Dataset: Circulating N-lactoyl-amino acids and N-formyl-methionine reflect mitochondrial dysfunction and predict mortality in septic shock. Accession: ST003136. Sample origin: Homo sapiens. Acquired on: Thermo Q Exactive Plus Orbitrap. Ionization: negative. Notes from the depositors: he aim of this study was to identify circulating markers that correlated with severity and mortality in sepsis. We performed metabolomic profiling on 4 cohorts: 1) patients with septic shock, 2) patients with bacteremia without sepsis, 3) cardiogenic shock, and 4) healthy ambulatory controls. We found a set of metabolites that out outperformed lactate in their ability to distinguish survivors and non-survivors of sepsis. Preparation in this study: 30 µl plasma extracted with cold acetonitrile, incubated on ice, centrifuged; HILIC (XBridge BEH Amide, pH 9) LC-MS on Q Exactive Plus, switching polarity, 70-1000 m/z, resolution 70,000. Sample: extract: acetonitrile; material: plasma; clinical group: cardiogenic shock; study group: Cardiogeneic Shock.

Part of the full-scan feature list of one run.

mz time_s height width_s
536.266 157 5.0e4 11
127.999 157 5.0e4 18
505.339 157 4.8e4 13
161.082 157 4.6e4 26
469.281 157 4.3e4 35
154.051 157 4.3e4 15
495.297 157 4.1e4 30
217.145 157 4.0e4 12
407.281 157 3.8e4 16
116.063 157 3.3e4 6
228.932 157 3.1e4 15
95.953 157 3.0e4 8
271.156 157 2.9e4 11
131.035 159 2.7e5 24
92.023 159 1.9e5 23
194.068 159 1.7e5 10
137.036 159 1.6e5 11
136.052 159 1.5e5 27
173.082 159 1.5e5 17
170.997 159 1.2e5 14
199.098 159 1.1e5 15
208.935 159 7.9e4 16
171.066 159 7.7e4 22
331.176 159 7.4e4 12
112.004 159 6.7e4 10
161.056 159 6.2e4 11
470.289 159 6.0e4 12
173.004 159 5.7e4 11
223.098 159 5.6e4 19
162.023 159 4.9e4 11
323.019 159 4.9e4 15
243.082 159 4.2e4 15
530.310 159 3.9e4 14
481.281 159 3.8e4 21
155.108 159 3.6e4 15
242.104 159 3.3e4 18
156.998 159 3.1e4 61
213.017 160 5.4e5 11
219.037 160 4.1e5 11
118.041 160 3.5e5 32
96.970 160 2.7e5 18
215.015 160 2.0e5 11
221.035 160 1.4e5 11
219.124 160 1.1e5 25
98.967 160 9.4e4 19
194.004 160 9.0e4 15
183.061 160 8.9e4 27
233.067 160 8.0e4 10
245.093 160 7.2e4 16
167.108 160 5.0e4 24
377.197 160 4.0e4 15
105.019 160 4.0e4 15
371.105 160 3.7e4 12
269.043 160 3.4e4 9
253.109 160 3.3e4 9
95.014 160 3.2e4 10
645.960 161 1.4e5 19
130.011 161 1.1e5 22
185.068 161 5.8e4 9
148.983 161 4.8e4 14
228.028 161 4.8e4 11
143.916 161 4.7e4 10
225.009 161 4.4e4 16
237.062 161 4.4e4 21
250.109 161 4.1e4 10
398.105 161 4.0e4 11
154.996 161 3.7e4 20
500.295 161 3.5e4 26
86.970 162 1.1e5 17
190.994 162 1.0e5 15
154.062 162 9.0e4 32
155.035 162 8.2e4 23
197.032 162 7.1e4 15
89.043 162 6.1e4 32
87.004 162 4.9e4 22
234.048 162 3.6e4 11
140.047 164 2.9e5 11
505.033 164 2.2e5 29
165.092 164 2.0e5 22
210.044 164 1.6e5 15
194.997 164 8.2e4 17
218.989 164 5.8e4 16
215.990 164 5.0e4 16
87.000 164 4.4e4 20
183.016 164 4.0e4 11
263.059 164 3.6e4 5
121.033 164 3.3e4 22
328.985 164 2.9e4 7
246.143 164 2.8e4 9
125.036 165 2.5e5 10
167.066 165 1.6e5 12
239.023 165 8.5e4 9
87.036 165 6.8e4 19
90.048 165 6.5e4 19
570.342 165 5.6e4 25
237.973 165 4.4e4 10
74.962 165 3.1e4 9
271.042 165 3.0e4 12
257.078 166 6.0e5 11
227.087 166 2.1e5 14
323.099 166 1.6e5 7
317.099 166 9.5e4 11
117.051 166 7.4e4 11
116.973 166 6.7e4 12
233.104 166 5.3e4 12
151.997 166 4.8e4 18
151.993 166 4.2e4 12
467.154 166 4.0e4 6
243.049 166 4.0e4 7
348.104 166 3.9e4 7
200.017 167 4.7e5 17
204.051 167 3.3e5 11
224.041 167 2.4e5 10
172.022 167 2.3e5 21
159.030 167 2.2e5 12
320.074 167 2.1e5 7
203.027 167 2.0e5 17
221.999 167 1.1e5 15
203.043 167 8.4e4 11
144.967 167 6.0e4 11
147.978 167 5.8e4 15
345.094 167 4.9e4 11
117.061 167 4.4e4 13
199.038 167 4.2e4 10
251.078 167 3.1e4 12
183.027 167 3.0e4 7
99.009 169 3.9e5 23
127.001 169 1.8e5 33
87.012 169 1.6e5 13
300.040 169 7.7e4 23
349.243 169 7.4e4 16
196.047 169 6.4e4 9
92.928 169 5.4e4 24
146.966 169 4.9e4 10
210.089 169 4.4e4 7
119.947 169 4.0e4 5
81.035 169 3.7e4 18
212.981 169 3.7e4 12
230.064 169 3.5e4 10
646.963 169 3.3e4 17
289.221 169 3.0e4 15
263.628 169 3.0e4 10
143.108 170 8.0e5 20
249.062 170 7.7e5 9
252.072 170 6.3e5 10
125.024 170 3.8e5 21
436.136 170 3.7e5 6
207.051 170 3.4e5 9
197.007 170 2.7e5 15
169.012 170 2.5e5 22
263.029 170 2.3e5 6
279.109 170 1.6e5 9
71.014 170 1.3e5 47
246.062 170 5.1e4 7
199.059 170 4.8e4 16
223.082 170 4.3e4 5
111.009 170 4.2e4 12
227.054 170 4.0e4 11
155.007 170 3.7e4 22
211.098 170 3.5e4 54
90.021 171 5.1e5 6
87.011 171 4.9e5 5
90.023 171 1.2e5 5
87.012 171 1.1e5 15
356.099 171 9.4e4 10
163.061 171 6.4e4 10
268.067 171 4.0e4 18
245.231 171 3.1e4 15
291.059 172 2.5e5 11
361.102 172 1.6e5 11
520.063 172 6.7e4 16
310.031 172 5.8e4 11
155.071 172 5.3e4 36
313.041 172 4.5e4 17
307.033 172 4.1e4 8
159.077 172 3.7e4 9
84.009 173 2.0e5 25
178.038 173 1.1e5 14
99.045 173 1.1e5 34
358.113 173 1.0e5 19
90.023 173 7.6e4 12
580.132 173 7.2e4 16
178.066 173 6.1e4 10
304.023 173 4.9e4 10
178.085 173 4.9e4 7
233.155 173 4.2e4 29
104.026 173 3.4e4 84
288.049 175 3.3e5 11
150.964 175 2.0e5 5
177.972 175 1.7e5 8
277.976 175 1.5e5 20
90.022 175 1.1e5 12
151.015 175 9.0e4 8
117.052 175 8.0e4 10
395.065 175 7.2e4 17
86.982 175 6.8e4 8
89.990 175 6.4e4 6
265.056 175 4.8e4 21
126.028 175 4.2e4 18
234.081 175 3.7e4 16
90.028 175 3.1e4 28
151.020 176 7.0e5 7
261.024 176 2.0e5 10
264.034 176 1.9e5 10
368.040 176 1.5e5 11
242.052 176 1.3e5 10
108.020 176 1.2e5 14
151.004 176 1.1e5 11
151.046 176 9.7e4 13
117.052 176 9.7e4 17
178.023 176 7.7e4 10
437.050 176 5.2e4 17
421.185 176 4.9e4 18
215.025 176 4.7e4 14
263.067 176 4.5e4 14
107.025 176 3.7e4 17
89.035 176 3.2e4 17
125.061 176 3.1e4 12
267.074 177 6.9e5 11
178.043 177 5.5e5 14
357.109 177 5.4e5 19
208.985 177 2.6e5 17
178.040 177 2.3e5 14
133.051 177 1.9e5 21
239.042 177 1.6e5 8
236.004 177 9.2e4 14
600.341 177 8.2e4 10
119.068 177 6.6e4 21
269.089 177 5.8e4 10
122.024 177 4.5e4 10
419.107 177 4.1e4 7
77.016 177 3.4e4 23
514.303 177 3.3e4 8
325.042 178 4.9e5 10
153.030 178 3.7e5 13
250.951 178 2.9e5 13
186.041 178 2.2e5 17
91.040 178 1.5e5 10
236.043 178 1.4e5 12
90.010 178 8.6e4 47
114.936 178 7.0e4 42
150.019 178 6.6e4 11
410.025 178 6.4e4 12
71.050 178 5.7e4 27
181.058 178 5.2e4 11
182.082 178 4.5e4 14
184.098 178 4.4e4 24
261.057 178 4.3e4 18
311.063 178 4.0e4 14
569.080 178 3.5e4 7
73.030 179 6.0e5 14
173.008 179 5.3e5 12
304.056 179 2.5e5 11
222.091 179 1.4e5 11
553.107 179 1.2e5 11
210.982 179 1.0e5 11
153.033 179 7.5e4 13
93.035 179 7.0e4 32
281.089 179 6.1e4 19
156.001 179 5.5e4 92
188.982 179 5.1e4 11
135.020 179 4.7e4 28
340.069 179 4.5e4 14
95.980 179 3.8e4 13
92.975 179 3.5e4 16
253.135 179 3.1e4 10
214.022 181 6.4e5 16
151.031 181 4.8e5 10
103.004 181 4.1e5 45
137.024 181 1.6e5 22
151.006 181 1.2e5 10
233.029 181 1.2e5 11
178.080 181 6.9e4 21
341.015 181 6.4e4 8
120.057 181 4.8e4 35
247.014 181 4.8e4 13
324.095 181 4.7e4 7
216.013 181 4.3e4 13
130.041 181 3.9e4 25
147.066 182 4.0e5 12
151.034 182 3.3e5 14
333.084 182 3.2e5 8
92.035 182 2.9e5 7
284.089 182 2.9e5 11
341.110 182 1.9e5 10
151.089 182 1.2e5 11
332.091 182 1.0e5 16
374.048 182 9.0e4 13
360.109 182 8.0e4 13
150.999 182 7.9e4 11
255.011 182 6.6e4 12
355.066 182 6.3e4 7
370.135 182 5.7e4 16
434.070 182 5.5e4 11
343.053 182 4.9e4 8
537.251 182 4.8e4 38
235.008 182 4.4e4 11
347.023 182 4.1e4 6
102.020 182 3.9e4 13
156.005 182 3.7e4 14
111.009 182 3.5e4 11
177.019 182 3.3e4 8
488.193 182 2.9e4 7
151.036 183 1.9e5 13
149.047 183 1.6e5 11
150.963 183 1.6e5 6
114.936 183 7.1e4 11
338.074 183 7.1e4 14
213.001 183 5.8e4 11
176.983 183 5.6e4 11
151.021 184 5.1e5 6
262.033 184 1.5e5 18
178.130 184 1.5e5 7
329.056 184 1.4e5 16
151.088 184 1.4e5 8
282.036 184 1.2e5 12
106.041 184 1.2e5 33
240.025 184 1.1e5 8
401.073 184 8.1e4 17
407.170 184 6.5e4 12
460.148 184 5.5e4 10
243.039 184 4.5e4 10
158.082 184 4.2e4 13
757.273 184 4.1e4 16
397.173 184 4.1e4 14
100.986 184 3.9e4 6
94.005 184 3.4e4 25
203.033 184 3.3e4 6
379.091 185 6.7e5 18
260.054 185 3.2e5 20
124.002 185 2.1e5 32
313.079 185 1.0e5 16
178.026 185 1.0e5 13
382.091 185 8.5e4 8
216.007 185 5.4e4 18
181.010 185 5.0e4 6
276.028 185 4.6e4 17
362.119 185 3.9e4 18
135.012 185 3.9e4 5
240.197 185 3.3e4 7
197.093 185 2.9e4 8
141.092 187 5.9e5 7
336.072 187 2.3e5 4
157.013 187 1.9e5 4
217.034 187 7.5e4 6
344.208 187 7.2e4 11
102.010 187 3.1e4 23
295.807 187 2.9e4 8
129.019 188 4.4e5 16
306.058 188 2.8e5 8
192.990 188 1.9e5 8
395.096 188 9.5e4 6
251.984 188 9.2e4 5
186.056 188 7.5e4 8
194.987 188 6.6e4 8
142.066 188 3.3e4 6
97.041 189 2.3e5 115
239.010 189 1.4e5 6
195.087 189 1.3e5 9
119.947 189 1.0e5 5
202.072 189 9.8e4 11
135.067 189 7.9e4 5
201.802 189 4.2e4 5
197.808 190 4.6e5 10
195.811 190 3.8e5 9
199.805 190 2.4e5 9
303.083 190 2.2e5 9
246.044 190 7.4e4 11
153.869 190 5.8e4 5
96.922 191 8.2e5 5
269.151 191 6.0e5 7
73.030 191 5.3e5 18
250.949 191 4.2e5 7
92.026 191 2.6e5 12
252.946 191 2.5e5 7
178.132 191 2.2e5 12
215.014 191 1.5e5 13
317.066 191 1.4e5 6
257.819 191 1.4e5 13
425.120 191 1.3e5 7
255.822 191 1.1e5 8
320.164 191 1.0e5 6
302.899 191 9.7e4 5
304.897 191 9.1e4 5
356.140 191 7.9e4 5
194.906 191 7.0e4 18
378.122 191 6.4e4 7
171.832 191 6.3e4 15
115.015 191 5.9e4 6
158.871 191 5.0e4 14
158.021 191 4.5e4 9
129.019 193 7.4e5 5
245.139 193 6.0e5 13
108.902 193 5.7e5 14
135.895 193 4.0e5 15
144.045 193 3.9e5 7
261.008 193 3.1e5 14
154.881 193 3.1e5 9
178.130 193 3.0e5 7
290.919 193 2.9e5 7
